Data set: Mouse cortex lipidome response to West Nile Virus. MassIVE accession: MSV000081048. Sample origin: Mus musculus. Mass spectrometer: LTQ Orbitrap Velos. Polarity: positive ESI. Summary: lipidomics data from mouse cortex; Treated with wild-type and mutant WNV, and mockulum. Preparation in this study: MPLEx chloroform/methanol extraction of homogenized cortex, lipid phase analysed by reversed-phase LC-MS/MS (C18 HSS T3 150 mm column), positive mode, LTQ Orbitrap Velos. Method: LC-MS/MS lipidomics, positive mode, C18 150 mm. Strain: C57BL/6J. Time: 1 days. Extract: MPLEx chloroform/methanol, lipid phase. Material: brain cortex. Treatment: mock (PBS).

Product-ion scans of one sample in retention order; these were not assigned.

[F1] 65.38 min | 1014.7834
[385.2903,4%] | [532.7802,3%] | [550.7260,4%] | [607.6647,8%] |
[630.6278,100%] | [631.7026,3%] | [635.7161,6%] | [746.6088,2%] |
[996.8767,41%] | [997.8859,5%]

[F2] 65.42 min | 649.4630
[339.3854,3%] | [348.2037,6%] | [385.2791,5%] | [386.3206,12%] |
[387.2610,6%] | [441.3528,32%] | [442.3281,100%] | [443.3418,87%] |
[592.4662,16%] | [593.4824,50%]

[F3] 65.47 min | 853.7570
[120.9657,67%] | [164.0079,100%] | [184.0728,12%] | [278.9377,12%] |
[292.2994,49%] | [293.3026,21%] | [673.6668,13%] | [690.6478,72%] |
[712.6275,74%] | [810.5978,15%]

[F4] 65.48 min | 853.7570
[578.5175,2%] | [647.6145,3%] | [673.8098,14%] | [675.9373,4%] |
[691.7925,10%] | [712.6027,3%] | [753.1798,4%] | [817.9132,4%] |
[835.8798,7%] | [853.7635,100%]

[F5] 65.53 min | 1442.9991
[790.7963,45%] | [845.7349,100%] | [847.8782,53%] | [875.7125,69%] |
[895.4845,46%] | [904.8405,48%] | [1049.4866,93%] | [1057.6586,70%] |
[1159.6573,78%] | [1385.5170,79%]

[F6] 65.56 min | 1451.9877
[576.5646,26%] | [602.7131,24%] | [848.8022,19%] | [849.5502,97%] |
[850.5099,94%] | [851.4709,24%] | [874.5969,27%] | [875.6989,64%] |
[876.6334,100%] | [877.8081,36%]

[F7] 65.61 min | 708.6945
[184.0733,4%] | [264.2690,2%] | [439.2021,7%] | [495.2647,79%] |
[551.3279,100%] | [607.3898,48%] | [663.4526,10%] | [693.3526,2%]

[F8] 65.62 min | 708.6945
[607.4821,6%] | [650.7838,5%] | [663.4994,100%] | [664.5349,16%] |
[690.7056,6%] | [691.7056,8%]

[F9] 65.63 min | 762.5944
[184.0369,100%] | [185.0235,10%] | [186.0960,2%] | [621.7514,3%]

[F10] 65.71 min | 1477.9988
[601.5920,39%] | [602.5883,37%] | [851.5750,60%] | [873.6259,59%] |
[875.6138,81%] | [876.5780,100%] | [877.6385,37%] | [878.6495,43%] |
[900.5768,45%] | [901.6630,71%]

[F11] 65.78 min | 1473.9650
[575.5608,32%] | [625.6086,25%] | [849.5283,96%] | [871.5040,68%] |
[873.5426,33%] | [875.6206,33%] | [877.5552,53%] | [897.5066,35%] |
[898.4816,28%] | [899.5043,100%]

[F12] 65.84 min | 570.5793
[199.1754,32%] | [213.2616,30%] | [214.2517,21%] | [285.1898,30%] |
[297.7972,26%] | [424.4943,64%] | [461.4855,24%] | [533.6984,39%] |
[553.5135,86%] | [554.4548,100%]

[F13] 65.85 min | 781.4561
[161.0827,23%] | [165.1739,21%] | [184.0279,11%] | [340.2356,15%] |
[459.4001,16%] | [600.6437,20%] | [601.6134,100%] | [697.8264,41%] |
[709.6637,37%] | [763.8083,58%]

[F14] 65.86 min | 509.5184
[434.5235,7%] | [435.4873,19%] | [437.4950,4%] | [453.4685,4%] |
[454.5303,36%] | [455.5141,100%]

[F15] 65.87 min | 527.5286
[184.1378,3%] | [263.0722,3%] | [324.1846,4%] | [386.3661,3%] |
[479.3715,4%] | [508.6729,5%] | [509.7336,100%] | [511.5880,4%]

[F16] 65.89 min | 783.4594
[184.0756,13%] | [340.1080,13%] | [341.1909,8%] | [342.0119,13%] |
[366.0445,6%] | [389.4735,29%] | [408.4850,49%] | [724.5371,32%] |
[765.0288,8%] | [766.4426,100%]

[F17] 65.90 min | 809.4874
[403.4610,57%] | [628.8370,48%] | [629.6469,77%] | [632.8385,100%] |
[711.8501,77%] | [723.8502,55%] | [750.5819,81%] | [765.5587,85%] |
[766.5033,58%] | [791.9048,75%]

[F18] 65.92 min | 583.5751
[269.1083,100%] | [271.1986,40%] | [285.3419,42%] | [414.1756,65%] |
[425.6906,49%] | [509.2751,41%] | [523.7378,50%] | [527.3149,83%] |
[565.7167,63%] | [576.3878,42%]

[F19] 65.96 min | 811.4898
[184.0343,100%] | [628.6635,12%] | [630.7556,32%] | [631.6927,96%] |
[649.7738,28%] | [713.5204,54%] | [751.6372,20%] | [752.6278,46%] |
[753.4661,11%] | [793.8835,15%]

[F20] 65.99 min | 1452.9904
[576.5524,19%] | [849.5165,19%] | [850.5212,39%] | [851.6403,66%] |
[852.6765,48%] | [853.6863,14%] | [865.6913,26%] | [877.5967,72%] |
[878.6803,100%] | [1436.3783,26%]

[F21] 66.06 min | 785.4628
[349.2654,35%] | [391.3627,28%] | [408.4484,31%] | [409.4228,32%] |
[431.4842,28%] | [473.4254,24%] | [479.9115,25%] | [725.6907,57%] |
[767.7242,100%] | [768.5256,29%]

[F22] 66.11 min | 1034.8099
[310.3478,6%] | [430.3736,5%] | [627.6427,100%] | [628.6293,6%] |
[675.5333,5%] | [978.6643,7%] | [990.7891,8%] | [998.9915,7%] |
[1016.2240,7%] | [1016.9359,18%]

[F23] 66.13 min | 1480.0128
[602.6157,35%] | [603.5688,26%] | [604.7523,21%] | [850.4436,32%] |
[851.5076,23%] | [875.6189,52%] | [876.5498,96%] | [877.5231,100%] |
[878.6300,73%] | [903.6018,19%]

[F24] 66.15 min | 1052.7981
[402.1897,15%] | [526.4197,41%] | [527.0903,21%] | [748.7495,46%] |
[766.8165,100%] | [768.8730,14%] | [870.0138,35%] | [993.8076,48%] |
[1017.4259,26%] | [1035.0104,80%]

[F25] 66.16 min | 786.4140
[183.9919,100%] | [392.2892,14%] | [397.4833,2%] | [420.3271,4%] |
[504.4242,3%] | [524.4534,2%] | [647.6046,4%] | [745.7004,3%] |
[770.2411,4%] | [770.8827,9%]

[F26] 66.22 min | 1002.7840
[396.0713,58%] | [536.6519,100%] | [590.7601,77%] | [616.5604,62%] |
[645.2533,62%] | [664.7667,88%] | [828.8573,82%] | [941.0698,77%] |
[946.7035,56%] | [957.1224,73%]

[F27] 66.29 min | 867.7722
[674.8044,5%] | [686.9049,22%] | [687.8008,100%] | [689.8044,9%] |
[704.8494,10%] | [705.8816,26%] | [707.5702,3%] | [808.6044,3%] |
[840.2299,3%] | [850.0360,19%]

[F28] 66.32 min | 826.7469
[329.1851,30%] | [433.1246,46%] | [462.4485,27%] | [646.8329,36%] |
[744.6864,37%] | [752.2725,29%] | [763.8065,73%] | [768.9008,47%] |
[808.8978,100%] | [809.8116,57%]

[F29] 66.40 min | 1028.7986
[429.3838,29%] | [441.2622,35%] | [504.3899,25%] | [748.4840,27%] |
[937.9789,44%] | [968.9589,30%] | [971.7665,65%] | [998.0358,23%] |
[999.0623,100%] | [1011.5734,73%]

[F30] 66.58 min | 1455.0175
[576.5186,52%] | [850.6138,74%] | [851.6912,68%] | [852.6534,96%] |
[876.8713,51%] | [877.7035,47%] | [878.6927,100%] | [879.6847,95%] |
[880.4965,50%] | [1437.3175,48%]

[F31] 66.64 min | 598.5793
[151.1752,11%] | [311.3613,100%] | [313.3689,37%] | [343.2219,16%] |
[357.2316,12%] | [470.3107,14%] | [542.4998,15%] | [553.4760,18%] |
[580.7280,19%] | [588.3554,18%]

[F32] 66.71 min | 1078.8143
[361.2807,44%] | [470.5592,38%] | [526.2686,35%] | [674.6382,42%] |
[766.6484,34%] | [792.6427,35%] | [956.1240,53%] | [966.1470,35%] |
[991.7439,33%] | [1061.0571,100%]

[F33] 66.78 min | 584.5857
[185.2037,11%] | [199.1274,37%] | [200.1669,20%] | [423.4760,37%] |
[424.4867,100%] | [452.5363,3%] | [522.4880,3%] | [540.5796,4%] |
[567.8105,14%] | [568.6312,24%]

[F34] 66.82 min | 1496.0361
[625.5966,25%] | [871.6101,100%] | [872.6340,38%] | [873.6270,32%] |
[875.8380,25%] | [898.6293,24%] | [899.6001,76%] | [900.6686,45%] |
[921.5408,32%] | [922.6575,20%]

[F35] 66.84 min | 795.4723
[264.2784,12%] | [482.8453,11%] | [527.0111,8%] | [555.5243,9%] |
[615.0596,18%] | [615.7781,100%] | [632.8569,8%] | [633.7338,31%] |
[667.8810,8%] | [786.3566,17%]

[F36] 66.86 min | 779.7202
[325.3087,20%] | [509.7154,39%] | [522.6397,36%] | [540.5616,21%] |
[599.7312,31%] | [627.0422,39%] | [703.4062,20%] | [707.7678,33%] |
[723.7269,26%] | [761.7576,100%]

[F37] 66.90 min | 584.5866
[171.2175,23%] | [185.1704,12%] | [199.1648,4%] | [451.4515,100%] |
[521.5463,3%] | [541.6194,4%] | [548.6246,6%] | [549.7077,4%] |
[566.6263,15%] | [567.5677,26%]

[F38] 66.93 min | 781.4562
[357.2567,21%] | [435.5261,53%] | [578.7757,30%] | [589.7054,30%] |
[600.6284,21%] | [601.7309,85%] | [619.7048,70%] | [722.7264,50%] |
[738.7277,33%] | [763.8191,100%]

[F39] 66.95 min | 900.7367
[184.1668,91%] | [626.6069,100%] | [627.7747,56%] | [841.8502,31%] |
[859.7087,34%] | [871.9540,37%] | [872.9567,59%] | [882.0941,47%] |
[883.0173,56%] | [886.6915,38%]

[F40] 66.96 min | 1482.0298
[602.5809,19%] | [603.6089,31%] | [604.5238,24%] | [605.6712,16%] |
[875.5858,16%] | [876.5906,37%] | [877.5144,76%] | [878.5343,100%] |
[879.5592,66%] | [880.5795,28%]

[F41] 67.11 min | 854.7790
[329.1315,45%] | [611.8115,28%] | [713.4542,45%] | [756.2097,35%] |
[769.9020,51%] | [782.8203,53%] | [795.7263,39%] | [829.8563,42%] |
[837.1711,100%] | [837.8224,43%]

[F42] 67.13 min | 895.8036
[243.2009,35%] | [497.4497,46%] | [638.8112,28%] | [712.6993,59%] |
[722.4841,26%] | [813.0906,31%] | [836.8103,72%] | [876.9319,29%] |
[878.1243,100%] | [879.2234,59%]

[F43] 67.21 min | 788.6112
[184.1069,100%] | [201.1243,4%] | [453.1988,3%] | [521.4857,5%] |
[536.4554,4%] | [540.3370,3%] | [603.6981,6%] | [647.6964,7%] |
[760.4358,6%] | [770.9885,20%]

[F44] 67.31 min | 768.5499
[346.2450,11%] | [441.3629,8%] | [576.5333,8%] | [588.6376,14%] |
[627.6462,100%] | [670.4940,10%] | [680.9974,9%] | [711.2460,72%] |
[725.5729,6%] | [750.7783,7%]

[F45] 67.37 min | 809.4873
[184.0800,23%] | [223.2654,8%] | [291.3593,17%] | [340.0095,55%] |
[629.7209,8%] | [711.7888,11%] | [749.5898,11%] | [750.6791,24%] |
[791.8590,57%] | [792.6462,100%]

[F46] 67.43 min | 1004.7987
[249.1557,28%] | [748.6902,32%] | [842.1439,24%] | [944.9165,54%] |
[945.9503,24%] | [946.8320,31%] | [950.5852,18%] | [958.6246,20%] |
[986.0227,100%] | [987.1658,46%]

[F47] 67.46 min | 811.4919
[184.0799,12%] | [339.9541,13%] | [342.0045,14%] | [418.4704,21%] |
[419.4636,35%] | [435.4231,100%] | [436.5250,56%] | [437.4828,96%] |
[793.8440,17%] | [794.4625,54%]

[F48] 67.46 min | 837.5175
[651.6558,5%] | [652.6159,100%] | [739.7108,3%] | [778.8324,3%]

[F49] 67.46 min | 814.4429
[120.9650,9%] | [164.0080,18%] | [184.0730,79%] | [207.9978,5%] |
[423.3807,11%] | [651.5262,10%] | [673.5156,47%] | [771.4888,6%] |
[812.4587,5%] | [814.4445,100%]

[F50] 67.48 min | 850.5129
[106.0950,40%] | [184.0725,100%] | [363.8668,49%] | [454.4999,41%] |
[474.1246,41%] | [539.3052,44%] | [765.5434,37%]

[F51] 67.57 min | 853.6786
[484.4290,36%] | [525.4547,27%] | [712.5947,43%] | [714.0945,77%] |
[730.6458,33%] | [755.5145,61%] | [769.0854,36%] | [817.8005,39%] |
[835.1995,85%] | [835.9354,100%]

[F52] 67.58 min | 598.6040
[185.1080,85%] | [313.3611,88%] | [394.3752,63%] | [443.3053,58%] |
[528.6922,64%] | [539.9167,64%] | [541.3359,84%] | [543.2983,57%] |
[563.4479,100%] | [580.8917,53%]

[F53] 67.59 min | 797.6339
[95.0855,3%] | [109.1011,4%] | [123.1169,2%] | [135.1167,2%] |
[149.1320,3%] | [197.0806,76%] | [198.0840,33%] | [199.0856,7%] |
[766.6168,5%] | [797.6340,100%]

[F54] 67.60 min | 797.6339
[197.2466,100%] | [198.0784,54%] | [237.1242,17%] | [522.4720,17%] |
[600.8347,16%] | [601.6823,21%] | [617.6724,33%] | [647.5636,17%] |
[765.7527,26%] | [779.8403,38%]

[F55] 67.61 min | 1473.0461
[849.6520,55%] | [850.6919,41%] | [871.6941,71%] | [872.7406,44%] |
[873.6755,73%] | [875.6577,67%] | [876.6106,64%] | [877.7480,54%] |
[897.7390,68%] | [898.6570,100%]

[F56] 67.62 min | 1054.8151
[526.3669,12%] | [544.4410,7%] | [768.7523,34%] | [871.8102,38%] |
[967.1412,8%] | [994.8474,11%] | [995.9128,100%] | [998.7257,40%] |
[1036.3254,7%] | [1037.2703,19%]

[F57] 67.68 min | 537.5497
[251.2466,27%] | [282.1721,38%] | [441.1943,27%] | [447.5045,72%] |
[463.5576,100%] | [465.5001,63%] | [466.3875,51%] | [481.1171,31%] |
[481.7868,30%] | [482.7280,100%]

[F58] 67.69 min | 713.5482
[197.0508,100%] | [439.4378,14%] | [467.4364,15%] | [496.5417,16%] |
[503.5056,19%] | [529.5868,16%] | [630.6622,18%] | [682.7719,13%] |
[695.7905,59%] | [696.7175,39%]

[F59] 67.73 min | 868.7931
[501.4665,58%] | [595.5591,44%] | [659.7878,53%] | [685.5912,100%] |
[780.3960,48%] | [784.7590,49%] | [822.1549,87%] | [849.9420,98%] |
[850.8655,46%] | [851.8318,60%]

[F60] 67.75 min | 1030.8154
[766.0970,22%] | [766.7415,24%] | [845.9636,16%] | [968.3405,14%] |
[969.9412,40%] | [970.8246,100%] | [972.3444,20%] | [994.0291,13%] |
[1012.1404,42%] | [1025.7533,14%]

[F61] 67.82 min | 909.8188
[404.0558,58%] | [826.4756,53%] | [850.8661,29%] | [852.8340,36%] |
[854.2252,32%] | [868.1482,30%] | [880.7556,39%] | [882.3114,73%] |
[891.9995,100%] | [893.0055,38%]

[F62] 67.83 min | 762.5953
[184.0172,100%] | [185.0522,9%] | [185.9800,3%] | [524.4307,2%] |
[719.6368,2%] | [743.8156,2%]

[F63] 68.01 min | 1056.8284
[405.2695,17%] | [430.2500,18%] | [651.6749,35%] | [792.9149,38%] |
[800.6617,18%] | [873.9938,49%] | [992.7839,16%] | [996.7278,47%] |
[997.8406,100%] | [1038.9812,25%]

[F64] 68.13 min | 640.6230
[283.3257,20%] | [311.2912,3%] | [313.3060,5%] | [353.2188,5%] |
[419.3499,4%] | [434.2066,4%] | [564.6898,20%] | [581.1272,4%] |
[622.7582,100%] | [623.6827,17%]

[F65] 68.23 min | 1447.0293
[575.7013,25%] | [597.5865,24%] | [849.5415,74%] | [850.6051,25%] |
[871.6614,100%] | [872.6270,94%] | [897.6256,20%] | [898.5956,29%] |
[899.6317,44%] | [900.6959,21%]

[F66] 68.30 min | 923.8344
[649.7661,82%] | [650.5395,57%] | [665.9514,29%] | [790.8451,23%] |
[836.0303,69%] | [837.5717,30%] | [864.7701,76%] | [865.7209,25%] |
[904.9547,58%] | [905.9543,100%]

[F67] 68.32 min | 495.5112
[209.2452,10%] | [229.2642,8%] | [257.2892,16%] | [299.3110,24%] |
[327.4014,23%] | [355.3908,9%] | [383.3682,28%] | [425.5148,18%] |
[439.2370,100%] | [440.3739,21%]

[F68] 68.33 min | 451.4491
[321.3942,2%] | [359.4416,6%] | [377.4210,16%] | [379.4649,7%] |
[397.4453,100%]

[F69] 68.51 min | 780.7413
[264.2757,9%] | [600.6561,31%] | [609.4939,2%] | [618.7300,12%] |
[629.7381,3%] | [746.8812,3%] | [757.8860,9%] | [762.7034,4%] |
[766.9851,4%] | [780.7328,100%]

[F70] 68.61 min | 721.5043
[184.0996,69%] | [340.3502,31%] | [425.5166,23%] | [578.5690,57%] |
[580.6530,90%] | [606.8019,27%] | [649.7775,55%] | [703.8331,100%] |
[704.8270,76%] | [705.6833,55%]

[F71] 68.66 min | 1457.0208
[578.5670,45%] | [579.6166,51%] | [605.7441,44%] | [852.5894,83%] |
[853.6202,54%] | [854.6118,52%] | [879.7184,100%] | [880.5573,67%] |
[881.5845,73%] | [1381.6184,44%]

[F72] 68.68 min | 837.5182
[333.3987,3%] | [340.0299,11%] | [463.4790,100%] | [553.3734,3%] |
[651.5735,2%] | [652.6788,40%] | [739.6970,3%] | [778.7903,4%] |
[819.6287,9%] | [820.6250,16%]

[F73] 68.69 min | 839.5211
[340.0633,23%] | [446.5367,43%] | [447.5246,64%] | [463.5280,100%] |
[465.5161,95%] | [654.6319,66%] | [762.7048,45%] | [792.7244,71%] |
[821.9355,24%] | [822.6821,52%]

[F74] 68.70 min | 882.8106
[95.0848,15%] | [184.0731,26%] | [207.9983,18%] | [278.9406,23%] |
[403.8524,13%] | [507.5093,14%] | [741.4323,23%] | [795.4810,100%] |
[841.8235,13%] | [864.8506,21%]

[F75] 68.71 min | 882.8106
[278.9114,16%] | [625.4302,16%] | [741.5708,15%] | [793.9712,15%] |
[795.6128,100%] | [823.2991,21%] | [824.3525,16%] | [825.1523,19%] |
[865.0674,68%] | [865.9364,21%]

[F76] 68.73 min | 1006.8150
[264.2310,91%] | [265.3334,80%] | [559.6709,28%] | [586.6432,69%] |
[587.6976,100%] | [588.7061,48%] | [605.6801,48%] | [768.5978,54%] |
[988.0105,54%] | [988.9978,28%]

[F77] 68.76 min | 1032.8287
[264.2421,60%] | [265.3302,31%] | [612.6782,53%] | [613.7162,100%] |
[614.7620,32%] | [615.7871,14%] | [630.6852,12%] | [631.7444,22%] |
[972.8706,13%] | [1015.2115,8%]

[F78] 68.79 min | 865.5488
[197.1224,26%] | [354.4337,23%] | [681.7103,16%] | [683.7351,24%] |
[762.8549,24%] | [793.8158,100%] | [807.0220,27%] | [808.8472,17%] |
[822.0828,18%] | [846.9656,13%]

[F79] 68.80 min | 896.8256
[96.0914,46%] | [124.0233,43%] | [146.9821,59%] | [175.1250,39%] |
[184.0731,100%] | [207.9979,87%] | [259.1812,40%] | [479.4791,72%] |
[526.8948,53%] | [689.6272,53%]

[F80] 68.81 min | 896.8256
[535.7607,24%] | [574.5894,19%] | [711.5747,71%] | [809.5548,61%] |
[811.8914,39%] | [833.9266,22%] | [836.7926,50%] | [837.7073,100%] |
[878.3000,54%] | [879.1116,38%]

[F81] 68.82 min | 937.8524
[345.1945,29%] | [538.3726,28%] | [632.8699,29%] | [874.7856,42%] |
[877.6506,61%] | [895.1115,31%] | [909.2793,46%] | [918.9044,100%] |
[919.8308,73%] | [920.9432,53%]

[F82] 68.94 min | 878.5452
[275.0089,22%] | [549.4525,30%] | [604.3379,100%] | [605.0540,26%] |
[752.9652,24%] | [791.5557,65%] | [818.3947,20%] | [838.0131,20%] |
[860.1713,56%] | [869.1134,26%]

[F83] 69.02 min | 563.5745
[471.5588,5%] | [489.5312,26%] | [509.5597,100%] | [510.2370,4%]

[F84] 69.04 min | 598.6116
[256.2028,18%] | [312.3285,47%] | [342.1084,18%] | [415.4600,21%] |
[446.4604,27%] | [542.3870,74%] | [580.7140,100%] | [581.4846,63%]

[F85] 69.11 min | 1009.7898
[124.9998,5%] | [184.0729,100%] | [185.0767,23%] | [186.0774,12%]

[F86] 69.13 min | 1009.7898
[521.5844,16%] | [874.8168,25%] | [896.0284,25%] | [945.9392,19%] |
[949.4200,42%] | [950.9738,17%] | [952.1611,27%] | [991.0973,100%] |
[992.0211,97%] | [993.1284,17%]

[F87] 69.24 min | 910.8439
[487.3895,22%] | [650.7993,40%] | [794.2303,23%] | [851.1005,23%] |
[869.0372,25%] | [870.6173,20%] | [892.2039,100%] | [893.1017,75%] |
[894.0649,68%] | [904.6038,18%]

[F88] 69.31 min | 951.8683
[621.7052,7%] | [622.5347,10%] | [623.5859,8%] | [645.7838,4%] |
[646.5901,11%] | [647.5424,7%] | [693.5964,2%] | [694.5762,5%] |
[695.6803,4%] | [951.8647,100%]

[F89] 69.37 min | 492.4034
[239.0788,22%] | [301.3580,39%] | [307.2088,61%] | [362.3194,51%] |
[373.2589,30%] | [391.4703,18%] | [407.3876,42%] | [419.4653,86%] |
[420.3565,100%] | [475.9702,50%]

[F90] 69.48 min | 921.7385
[311.3041,9%] | [451.6678,6%] | [575.5867,86%] | [576.5931,100%] |
[599.9763,5%] | [622.6012,10%] | [650.6517,11%] | [836.6576,5%] |
[904.2638,9%] | [905.0079,37%]

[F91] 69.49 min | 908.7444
[283.0197,49%] | [635.8640,44%] | [648.6112,43%] | [656.3567,72%] |
[761.5295,70%] | [794.6649,45%] | [821.6309,58%] | [824.9138,58%] |
[849.8794,100%] | [890.7126,96%]

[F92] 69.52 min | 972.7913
[625.6266,50%] | [626.6476,100%] | [627.6407,70%] | [954.9410,74%] |
[955.8828,63%]

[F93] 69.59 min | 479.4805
[237.2059,2%] | [389.4508,4%] | [405.4534,16%] | [407.3943,4%] |
[425.4772,100%] | [426.4488,5%]

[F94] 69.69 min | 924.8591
[351.2963,7%] | [597.5389,85%] | [621.5186,100%] | [622.1447,21%] |
[643.5862,12%] | [645.5928,56%] | [669.6097,73%] | [842.7249,8%] |
[905.8940,10%] | [907.3501,10%]

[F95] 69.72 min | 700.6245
[602.5562,4%] | [627.6085,6%] | [637.6324,7%] | [640.8287,9%] |
[641.5350,5%] | [643.7006,4%] | [655.6636,8%] | [682.9022,54%] |
[683.8295,100%] | [684.8710,8%]

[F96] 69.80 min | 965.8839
[656.8066,16%] | [878.3368,48%] | [906.2946,17%] | [909.0819,15%] |
[929.5227,29%] | [937.5151,100%] | [938.5883,22%] | [947.0530,33%] |
[948.0675,60%] | [948.8505,15%]

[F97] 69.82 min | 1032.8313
[264.2477,61%] | [401.3526,11%] | [586.6545,16%] | [614.6903,100%] |
[616.8519,24%] | [632.7283,22%] | [972.8030,19%] | [997.3326,7%] |
[999.8605,6%] | [1015.9873,6%]

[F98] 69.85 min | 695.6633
[437.7982,16%] | [635.6949,14%] | [637.5272,33%] | [639.5894,33%] |
[647.4313,28%] | [650.5887,38%] | [651.9600,22%] | [677.6649,100%] |
[678.5710,47%] | [679.5157,39%]

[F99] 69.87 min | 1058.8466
[264.2130,80%] | [411.2970,5%] | [427.3747,8%] | [612.6351,34%] |
[614.6589,100%] | [616.6569,21%] | [630.7592,16%] | [632.8068,21%] |
[999.8420,5%] | [1041.0519,8%]

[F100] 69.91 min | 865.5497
[340.1720,9%] | [403.4795,2%] | [473.0312,4%] | [491.5729,100%] |
[719.4779,3%] | [827.8488,2%] | [846.5948,3%] | [847.7606,7%] |
[848.6259,18%]
